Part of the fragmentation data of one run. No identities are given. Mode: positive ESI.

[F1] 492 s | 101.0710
MZ=98.0106|INT=31
MZ=101.0689|INT=100

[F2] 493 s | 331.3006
MZ=100.0656|INT=13
MZ=103.0479|INT=4
MZ=162.9041|INT=8
MZ=172.0860|INT=9
MZ=284.8107|INT=16
MZ=292.8395|INT=10
MZ=303.8285|INT=8
MZ=329.1885|INT=7
MZ=329.2289|INT=8
MZ=331.3013|INT=100

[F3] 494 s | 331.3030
MZ=95.0304|INT=9
MZ=117.0745|INT=28
MZ=162.9089|INT=11
MZ=284.8287|INT=12
MZ=285.8128|INT=8
MZ=311.8721|INT=12
MZ=313.2913|INT=7
MZ=314.3040|INT=7
MZ=331.3000|INT=100

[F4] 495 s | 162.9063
MZ=116.9546|INT=62
MZ=118.9724|INT=100

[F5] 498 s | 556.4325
MZ=91.0615|INT=7
MZ=131.0847|INT=9
MZ=173.0954|INT=6
MZ=308.2249|INT=31
MZ=309.2322|INT=7
MZ=334.2725|INT=6
MZ=380.3759|INT=7
MZ=397.2587|INT=6
MZ=466.8660|INT=5
MZ=475.2996|INT=7
MZ=492.9824|INT=7
MZ=512.8729|INT=6
MZ=554.8823|INT=5
MZ=556.4376|INT=100

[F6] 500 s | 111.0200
MZ=100.0117|INT=21
MZ=101.0095|INT=83
MZ=109.0202|INT=100
MZ=111.0205|INT=87

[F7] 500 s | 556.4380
MZ=131.0865|INT=18
MZ=133.1025|INT=16
MZ=142.0893|INT=18
MZ=234.1884|INT=16
MZ=237.1237|INT=22
MZ=308.2242|INT=32
MZ=309.2262|INT=17
MZ=334.2673|INT=25
MZ=402.3320|INT=17
MZ=405.8504|INT=26
MZ=427.0240|INT=16
MZ=535.0018|INT=19
MZ=553.4426|INT=15
MZ=556.4383|INT=100

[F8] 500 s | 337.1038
MZ=111.1197|INT=15
MZ=123.0422|INT=13
MZ=278.2955|INT=14
MZ=283.1276|INT=13
MZ=299.1430|INT=3
MZ=301.2859|INT=6
MZ=331.8898|INT=20
MZ=335.1801|INT=9
MZ=337.1037|INT=100

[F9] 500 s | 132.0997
MZ=86.0941|INT=91
MZ=111.0212|INT=29
MZ=115.9619|INT=34
MZ=117.9600|INT=20
MZ=119.9569|INT=17
MZ=132.1009|INT=100

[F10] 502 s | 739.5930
MZ=131.1106|INT=31
MZ=135.0982|INT=35
MZ=143.1055|INT=34
MZ=145.1238|INT=46
MZ=173.1283|INT=38
MZ=203.1645|INT=42
MZ=236.1952|INT=34
MZ=289.2389|INT=100
MZ=361.2974|INT=53
MZ=379.3051|INT=35
MZ=413.2686|INT=42
MZ=451.3606|INT=48
MZ=675.7924|INT=33
MZ=736.5081|INT=39

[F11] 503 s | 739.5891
MZ=117.0879|INT=36
MZ=145.1237|INT=100
MZ=146.1211|INT=46
MZ=163.1345|INT=42
MZ=217.1762|INT=84
MZ=218.1783|INT=46
MZ=235.1929|INT=50
MZ=289.2319|INT=87
MZ=290.2378|INT=27
MZ=308.2469|INT=38
MZ=361.3096|INT=32
MZ=379.2998|INT=31
MZ=478.3863|INT=28
MZ=577.4994|INT=35

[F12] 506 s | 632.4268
MZ=89.0644|INT=26
MZ=99.0804|INT=10
MZ=101.0715|INT=11
MZ=158.1212|INT=12
MZ=297.1901|INT=10
MZ=309.0429|INT=12
MZ=347.9305|INT=12
MZ=363.7813|INT=9
MZ=389.2554|INT=12
MZ=391.1691|INT=10
MZ=596.7457|INT=9
MZ=605.4520|INT=12
MZ=630.4611|INT=16
MZ=632.4233|INT=100

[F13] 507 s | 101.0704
MZ=100.1177|INT=16
MZ=101.0711|INT=100

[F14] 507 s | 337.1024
MZ=149.1332|INT=10
MZ=233.2222|INT=5
MZ=240.2304|INT=8
MZ=319.8859|INT=7
MZ=321.3163|INT=6
MZ=335.2030|INT=8
MZ=337.1062|INT=100

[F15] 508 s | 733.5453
MZ=99.0776|INT=19
MZ=103.0734|INT=13
MZ=158.9684|INT=15
MZ=162.0432|INT=14
MZ=177.1374|INT=12
MZ=184.8912|INT=15
MZ=193.1219|INT=13
MZ=227.1950|INT=12
MZ=386.1262|INT=17
MZ=507.2595|INT=14
MZ=604.3272|INT=12
MZ=730.5652|INT=14
MZ=731.5396|INT=27
MZ=733.5452|INT=100

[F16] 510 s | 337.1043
MZ=135.1295|INT=17
MZ=179.9005|INT=16
MZ=209.1924|INT=25
MZ=213.1115|INT=18
MZ=219.2102|INT=13
MZ=337.1036|INT=100

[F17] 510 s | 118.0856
MZ=117.0631|INT=16
MZ=118.0863|INT=100
MZ=118.1169|INT=28
MZ=118.1820|INT=5
MZ=118.2741|INT=4

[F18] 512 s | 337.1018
MZ=151.0953|INT=10
MZ=160.0699|INT=12
MZ=177.0880|INT=19
MZ=226.2153|INT=4
MZ=270.9751|INT=9
MZ=285.8144|INT=10
MZ=297.9148|INT=10
MZ=300.8053|INT=19
MZ=319.2383|INT=11
MZ=335.1700|INT=13
MZ=337.1042|INT=100

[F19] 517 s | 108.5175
MZ=93.0485|INT=100

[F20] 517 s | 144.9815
MZ=121.9464|INT=29
MZ=121.9663|INT=100
MZ=144.9805|INT=94

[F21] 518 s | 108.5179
MZ=99.5108|INT=100

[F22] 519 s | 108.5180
MZ=98.5160|INT=95
MZ=108.5184|INT=100

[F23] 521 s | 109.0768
MZ=109.0779|INT=100

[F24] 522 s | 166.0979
MZ=99.0539|INT=28
MZ=124.0854|INT=100
MZ=126.0585|INT=7
MZ=149.0748|INT=33

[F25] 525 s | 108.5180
MZ=108.0574|INT=100

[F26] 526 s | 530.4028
MZ=127.1442|INT=6
MZ=201.1384|INT=5
MZ=327.2522|INT=100
MZ=328.2535|INT=18
MZ=329.2517|INT=5
MZ=493.3508|INT=19

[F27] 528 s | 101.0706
MZ=101.0698|INT=100
MZ=101.3330|INT=2

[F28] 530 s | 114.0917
MZ=113.0799|INT=25
MZ=113.7126|INT=6
MZ=114.0530|INT=8
MZ=114.0917|INT=100
MZ=114.2107|INT=4
MZ=114.4664|INT=4

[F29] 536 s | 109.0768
MZ=108.0819|INT=10
MZ=109.0766|INT=100
MZ=109.1394|INT=14
MZ=109.3583|INT=4

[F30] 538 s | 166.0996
MZ=106.9398|INT=5
MZ=123.0887|INT=25
MZ=124.0851|INT=100
MZ=125.0849|INT=30
MZ=148.0869|INT=46
MZ=153.9741|INT=24

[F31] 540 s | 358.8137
MZ=107.9683|INT=54
MZ=163.0614|INT=57
MZ=184.8943|INT=69
MZ=190.9007|INT=62
MZ=190.9234|INT=83
MZ=191.9018|INT=100
MZ=208.9114|INT=63
MZ=275.8986|INT=17
MZ=320.8558|INT=62
MZ=323.7925|INT=43
MZ=347.7589|INT=76

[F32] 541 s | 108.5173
MZ=90.5845|INT=100
MZ=90.8248|INT=29

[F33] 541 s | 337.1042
MZ=114.0951|INT=2
MZ=211.1176|INT=8
MZ=321.1826|INT=12
MZ=337.1052|INT=100

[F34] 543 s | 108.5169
MZ=103.4266|INT=26
MZ=106.0201|INT=100
MZ=108.5190|INT=64

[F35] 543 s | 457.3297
MZ=291.8244|INT=27
MZ=385.1057|INT=17
MZ=457.3304|INT=100

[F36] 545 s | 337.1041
MZ=125.0256|INT=10
MZ=169.0404|INT=9
MZ=212.1322|INT=14
MZ=221.1113|INT=17
MZ=240.0873|INT=12
MZ=257.2655|INT=9
MZ=304.3004|INT=17
MZ=335.2195|INT=13
MZ=335.2452|INT=6
MZ=337.1005|INT=100

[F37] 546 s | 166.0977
MZ=98.0645|INT=9
MZ=109.0661|INT=16
MZ=124.0872|INT=22
MZ=148.0869|INT=19
MZ=166.1010|INT=100

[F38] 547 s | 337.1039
MZ=190.8988|INT=11
MZ=207.1003|INT=10
MZ=209.0975|INT=10
MZ=231.1729|INT=10
MZ=267.1575|INT=8
MZ=313.8485|INT=8
MZ=335.1578|INT=12
MZ=335.2904|INT=10
MZ=337.1020|INT=100

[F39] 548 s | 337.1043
MZ=167.9248|INT=8
MZ=189.1160|INT=10
MZ=206.9693|INT=5
MZ=278.8729|INT=9
MZ=278.9146|INT=10
MZ=287.0699|INT=5
MZ=321.3433|INT=11
MZ=335.1245|INT=9
MZ=335.1612|INT=6
MZ=337.1014|INT=100

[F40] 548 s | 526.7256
MZ=188.9009|INT=25
MZ=190.9079|INT=70
MZ=191.9120|INT=39
MZ=191.9422|INT=23
MZ=208.9111|INT=100
MZ=210.9050|INT=28
MZ=227.1644|INT=26
MZ=240.2565|INT=26
MZ=270.2428|INT=55
MZ=283.2257|INT=65
MZ=285.2301|INT=39
MZ=358.0015|INT=23
MZ=420.7496|INT=25
MZ=460.7097|INT=35

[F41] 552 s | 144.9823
MZ=103.9571|INT=15
MZ=121.9674|INT=73
MZ=144.9799|INT=100

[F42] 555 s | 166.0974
MZ=124.0879|INT=100
MZ=148.0865|INT=43
MZ=149.0722|INT=53

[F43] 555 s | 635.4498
MZ=117.0893|INT=15
MZ=173.0972|INT=5
MZ=190.9355|INT=6
MZ=204.0615|INT=8
MZ=309.1967|INT=6
MZ=322.1342|INT=7
MZ=349.2658|INT=7
MZ=359.2378|INT=7
MZ=371.2544|INT=8
MZ=401.1353|INT=6
MZ=491.3353|INT=7
MZ=505.3192|INT=8
MZ=568.6857|INT=7
MZ=635.4474|INT=100

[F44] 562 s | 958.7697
MZ=115.0761|INT=21
MZ=129.0907|INT=29
MZ=170.9975|INT=16
MZ=203.1618|INT=25
MZ=233.1750|INT=14
MZ=255.1612|INT=14
MZ=270.1884|INT=14
MZ=521.8143|INT=17
MZ=655.5358|INT=14
MZ=872.0897|INT=16
MZ=941.7476|INT=25
MZ=942.7495|INT=30
MZ=942.7834|INT=30
MZ=958.7751|INT=100

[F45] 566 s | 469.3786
MZ=115.1135|INT=11
MZ=139.1353|INT=8
MZ=162.0458|INT=8
MZ=184.8892|INT=7
MZ=187.1715|INT=8
MZ=217.1801|INT=7
MZ=229.1575|INT=11
MZ=266.9889|INT=10
MZ=269.1080|INT=11
MZ=275.1161|INT=8
MZ=287.1729|INT=13
MZ=305.1826|INT=10
MZ=367.1652|INT=11
MZ=469.3748|INT=100

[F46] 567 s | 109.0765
MZ=99.5139|INT=43
MZ=100.5102|INT=26
MZ=109.0762|INT=100

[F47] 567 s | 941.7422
MZ=131.1107|INT=75
MZ=145.1237|INT=100
MZ=190.9053|INT=38
MZ=203.1573|INT=70
MZ=275.2179|INT=43
MZ=276.2254|INT=50
MZ=366.3061|INT=37
MZ=491.3872|INT=42
MZ=522.1068|INT=41
MZ=563.4365|INT=59
MZ=648.8597|INT=38
MZ=707.5668|INT=50
MZ=828.7336|INT=38
MZ=939.5184|INT=40

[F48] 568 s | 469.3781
MZ=104.9693|INT=10
MZ=274.8047|INT=14
MZ=287.1760|INT=11
MZ=288.1875|INT=8
MZ=300.9704|INT=7
MZ=303.3006|INT=4
MZ=401.0054|INT=12
MZ=423.0880|INT=12
MZ=433.1566|INT=7
MZ=466.9685|INT=7
MZ=469.3761|INT=100

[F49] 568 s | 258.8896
MZ=90.9778|INT=100
MZ=108.9907|INT=22
MZ=159.0043|INT=20
MZ=190.9030|INT=21
MZ=215.1199|INT=17
MZ=218.1275|INT=13
MZ=223.0237|INT=18
MZ=241.1448|INT=26
MZ=258.8919|INT=17

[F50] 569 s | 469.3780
MZ=117.0937|INT=18
MZ=158.9592|INT=12
MZ=217.1818|INT=8
MZ=257.0746|INT=7
MZ=259.2257|INT=12
MZ=284.8110|INT=13
MZ=287.1762|INT=11
MZ=288.8980|INT=9
MZ=309.8206|INT=16
MZ=332.1884|INT=10
MZ=407.3836|INT=18
MZ=435.0330|INT=12
MZ=451.4504|INT=10
MZ=469.3757|INT=100

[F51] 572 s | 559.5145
MZ=120.0150|INT=21
MZ=226.9803|INT=17
MZ=293.1964|INT=17
MZ=429.2829|INT=20
MZ=540.5065|INT=25
MZ=541.2786|INT=10
MZ=541.3862|INT=11
MZ=556.4497|INT=14
MZ=559.5202|INT=100

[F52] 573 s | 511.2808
MZ=99.0809|INT=6
MZ=142.9389|INT=100
MZ=143.9478|INT=6
MZ=160.9498|INT=25
MZ=206.9191|INT=6
MZ=256.2674|INT=10
MZ=340.1497|INT=8
MZ=344.9322|INT=6
MZ=469.3740|INT=10
MZ=472.8084|INT=9
MZ=480.8157|INT=5
MZ=489.8123|INT=5
MZ=491.4924|INT=8
MZ=494.0047|INT=5

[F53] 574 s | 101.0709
MZ=101.0703|INT=100
MZ=101.1243|INT=3

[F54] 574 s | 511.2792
MZ=109.0965|INT=6
MZ=142.9373|INT=100
MZ=265.1452|INT=9
MZ=287.1741|INT=9
MZ=324.9566|INT=6
MZ=341.7938|INT=6
MZ=341.8997|INT=9
MZ=342.7765|INT=6
MZ=353.1794|INT=12
MZ=448.7710|INT=7
MZ=469.3745|INT=25
MZ=470.3968|INT=10
MZ=505.9807|INT=15
MZ=511.2824|INT=22

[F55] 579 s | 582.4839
MZ=98.0954|INT=8
MZ=119.0857|INT=7
MZ=123.1162|INT=8
MZ=164.9197|INT=43
MZ=166.9164|INT=9
MZ=263.2534|INT=7
MZ=278.2399|INT=8
MZ=334.2729|INT=14
MZ=390.3045|INT=9
MZ=495.6690|INT=7
MZ=510.2582|INT=8
MZ=511.3044|INT=7
MZ=559.2547|INT=7
MZ=582.4873|INT=100

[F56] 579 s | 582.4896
MZ=107.0988|INT=5
MZ=142.0852|INT=4
MZ=163.1447|INT=7
MZ=164.9182|INT=20
MZ=200.9438|INT=4
MZ=210.9279|INT=5
MZ=234.1788|INT=3
MZ=334.2760|INT=6
MZ=335.2753|INT=4
MZ=364.2849|INT=8
MZ=491.4374|INT=4
MZ=517.2032|INT=4
MZ=530.4673|INT=4
MZ=582.4891|INT=100

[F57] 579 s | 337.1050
MZ=156.9510|INT=5
MZ=184.0766|INT=12
MZ=190.8996|INT=17
MZ=203.1135|INT=12
MZ=337.1071|INT=100

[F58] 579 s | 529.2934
MZ=142.9392|INT=100
MZ=160.9501|INT=14
MZ=208.9086|INT=15
MZ=209.9091|INT=9
MZ=253.1323|INT=13
MZ=358.9842|INT=12
MZ=361.8615|INT=11
MZ=381.0012|INT=8
MZ=469.3988|INT=11
MZ=471.3088|INT=10
MZ=511.2739|INT=31
MZ=512.2790|INT=13
MZ=512.3114|INT=11
MZ=529.2875|INT=22

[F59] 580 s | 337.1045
MZ=101.0674|INT=15
MZ=103.0550|INT=9
MZ=151.1020|INT=18
MZ=157.0984|INT=9
MZ=184.0029|INT=7
MZ=242.8568|INT=15
MZ=247.1253|INT=9
MZ=294.1242|INT=10
MZ=299.9564|INT=8
MZ=311.0517|INT=13
MZ=319.2879|INT=9
MZ=337.1002|INT=100

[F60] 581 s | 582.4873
MZ=121.0997|INT=12
MZ=148.1169|INT=13
MZ=149.1243|INT=15
MZ=164.9158|INT=41
MZ=189.1576|INT=11
MZ=199.1498|INT=13
MZ=203.1768|INT=11
MZ=266.1925|INT=15
MZ=310.3009|INT=12
MZ=334.2695|INT=13
MZ=365.2981|INT=15
MZ=369.3536|INT=11
MZ=534.3397|INT=11
MZ=582.4822|INT=100

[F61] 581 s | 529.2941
MZ=142.9377|INT=100
MZ=142.9755|INT=14
MZ=144.9418|INT=46
MZ=158.9144|INT=12
MZ=190.9046|INT=12
MZ=191.0884|INT=12
MZ=359.0894|INT=12
MZ=487.3834|INT=12
MZ=488.1788|INT=12
MZ=511.2797|INT=86
MZ=511.5442|INT=19
MZ=512.2812|INT=28
MZ=527.2488|INT=12
MZ=529.2891|INT=52

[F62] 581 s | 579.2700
MZ=112.0328|INT=18
MZ=133.1024|INT=16
MZ=135.1189|INT=14
MZ=142.9399|INT=20
MZ=148.0323|INT=17
MZ=164.9220|INT=100
MZ=166.9173|INT=47
MZ=182.9274|INT=14
MZ=210.9261|INT=25
MZ=279.0976|INT=13
MZ=411.8883|INT=14
MZ=432.9901|INT=19
MZ=447.1732|INT=16
MZ=579.2709|INT=18

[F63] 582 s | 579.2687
MZ=115.9648|INT=9
MZ=150.0707|INT=11
MZ=164.9201|INT=100
MZ=176.1360|INT=10
MZ=210.9205|INT=20
MZ=238.1636|INT=15
MZ=258.0428|INT=8
MZ=296.2969|INT=10
MZ=334.2819|INT=14
MZ=444.2847|INT=8
MZ=481.2569|INT=10
MZ=559.4891|INT=12
MZ=562.5662|INT=9
MZ=577.4749|INT=8

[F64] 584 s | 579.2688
MZ=142.9415|INT=45
MZ=164.9207|INT=100
MZ=206.0909|INT=12
MZ=210.9280|INT=34
MZ=211.0070|INT=12
MZ=215.1656|INT=15
MZ=233.1749|INT=18
MZ=295.1883|INT=11
MZ=307.2165|INT=11
MZ=311.3019|INT=14
MZ=362.2379|INT=10
MZ=382.8746|INT=14
MZ=398.8003|INT=11
MZ=545.5273|INT=14

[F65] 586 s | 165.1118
MZ=135.9713|INT=44
MZ=148.0820|INT=40
MZ=149.0831|INT=31
MZ=165.1086|INT=100

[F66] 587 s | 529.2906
MZ=142.9386|INT=100
MZ=174.1922|INT=23
MZ=190.9039|INT=22
MZ=225.0057|INT=14
MZ=226.9560|INT=13
MZ=290.2179|INT=15
MZ=362.9750|INT=18
MZ=363.0843|INT=13
MZ=484.2501|INT=15
MZ=511.2800|INT=78
MZ=511.3779|INT=17
MZ=512.2858|INT=29
MZ=526.3981|INT=13
MZ=529.2858|INT=20

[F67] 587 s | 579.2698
MZ=99.0827|INT=36
MZ=157.1212|INT=10
MZ=164.9210|INT=100
MZ=175.1356|INT=15
MZ=217.9205|INT=11
MZ=233.1798|INT=17
MZ=234.1757|INT=12
MZ=242.2904|INT=12
MZ=282.1926|INT=11
MZ=291.1331|INT=11
MZ=304.0490|INT=10
MZ=458.3069|INT=14
MZ=507.9590|INT=12
MZ=523.0791|INT=10

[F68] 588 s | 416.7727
MZ=80.9469|INT=100
MZ=82.9467|INT=30
MZ=190.8975|INT=38
MZ=369.2621|INT=79
MZ=397.2671|INT=37
MZ=414.3211|INT=43
MZ=415.2332|INT=40

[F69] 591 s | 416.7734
MZ=192.8990|INT=100
MZ=278.7996|INT=37
MZ=282.1096|INT=19
MZ=298.9332|INT=90
MZ=310.2540|INT=67
MZ=314.0696|INT=99
MZ=360.9504|INT=43
MZ=370.2684|INT=77
MZ=415.2711|INT=87

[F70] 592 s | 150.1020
MZ=82.9431|INT=59
MZ=111.0777|INT=37
MZ=150.0981|INT=100

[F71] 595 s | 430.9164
MZ=90.9754|INT=12
MZ=133.0827|INT=19
MZ=138.9101|INT=28
MZ=162.0167|INT=21
MZ=170.0315|INT=14
MZ=177.0768|INT=18
MZ=226.9517|INT=100
MZ=227.0129|INT=16
MZ=250.8842|INT=16
MZ=266.1066|INT=19
MZ=294.9367|INT=19
MZ=428.2352|INT=16
MZ=429.2558|INT=12
MZ=429.3004|INT=38

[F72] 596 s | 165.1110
MZ=84.0536|INT=6
MZ=106.0678|INT=6
MZ=124.0860|INT=15
MZ=124.1602|INT=3
MZ=125.0808|INT=4
MZ=148.0874|INT=15
MZ=165.1141|INT=100

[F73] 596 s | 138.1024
MZ=118.9644|INT=9
MZ=138.1016|INT=100

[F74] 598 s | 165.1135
MZ=84.9629|INT=18
MZ=86.9384|INT=21
MZ=106.9676|INT=22
MZ=117.9616|INT=25
MZ=118.9631|INT=18
MZ=125.0837|INT=19
MZ=125.9847|INT=15
MZ=135.9733|INT=18
MZ=143.9966|INT=33
MZ=147.9893|INT=26
MZ=148.0779|INT=16
MZ=149.0897|INT=15
MZ=162.0095|INT=17
MZ=165.1163|INT=100

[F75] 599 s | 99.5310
MZ=78.0019|INT=4
MZ=79.0187|INT=47
MZ=87.0048|INT=14
MZ=88.0060|INT=14
MZ=88.0234|INT=99
MZ=89.0025|INT=17
MZ=90.0101|INT=5
MZ=90.9497|INT=6
MZ=91.0274|INT=11
MZ=96.0118|INT=9
MZ=97.0105|INT=36
MZ=97.0277|INT=100
MZ=98.0077|INT=9

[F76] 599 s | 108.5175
MZ=86.0049|INT=29
MZ=87.0026|INT=32
MZ=88.0063|INT=34
MZ=89.0065|INT=30
MZ=89.9635|INT=56
MZ=90.9471|INT=18
MZ=91.9686|INT=19
MZ=95.0108|INT=35
MZ=96.0084|INT=58
MZ=97.0075|INT=29
MZ=97.0284|INT=23
MZ=98.0119|INT=100
MZ=99.0133|INT=26
MZ=106.0148|INT=38

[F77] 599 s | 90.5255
MZ=79.0170|INT=30
MZ=80.0165|INT=11
MZ=87.8920|INT=8
MZ=88.0233|INT=100

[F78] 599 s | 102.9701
MZ=79.0202|INT=17
MZ=84.9601|INT=100
MZ=86.9417|INT=4
MZ=88.0258|INT=20
MZ=97.0300|INT=38
MZ=102.9725|INT=50

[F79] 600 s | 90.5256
MZ=88.0234|INT=100
MZ=88.0889|INT=6

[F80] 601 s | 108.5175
MZ=86.0071|INT=34
MZ=86.9408|INT=19
MZ=87.0043|INT=100
MZ=88.0051|INT=68
MZ=89.9409|INT=27
MZ=89.9593|INT=24
MZ=90.9463|INT=59
MZ=96.0079|INT=57
MZ=98.9851|INT=11
MZ=100.1333|INT=19

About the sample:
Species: Homo sapiens
MS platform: maXis
Sample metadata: material: facial skin swab; clinical group: healthy; method: C18 reverse phase, ESI positive, maXis; extract: ethanol-water 1:1
Study: Shiseido skin samples
Keywords: skin, beauty products
MassIVE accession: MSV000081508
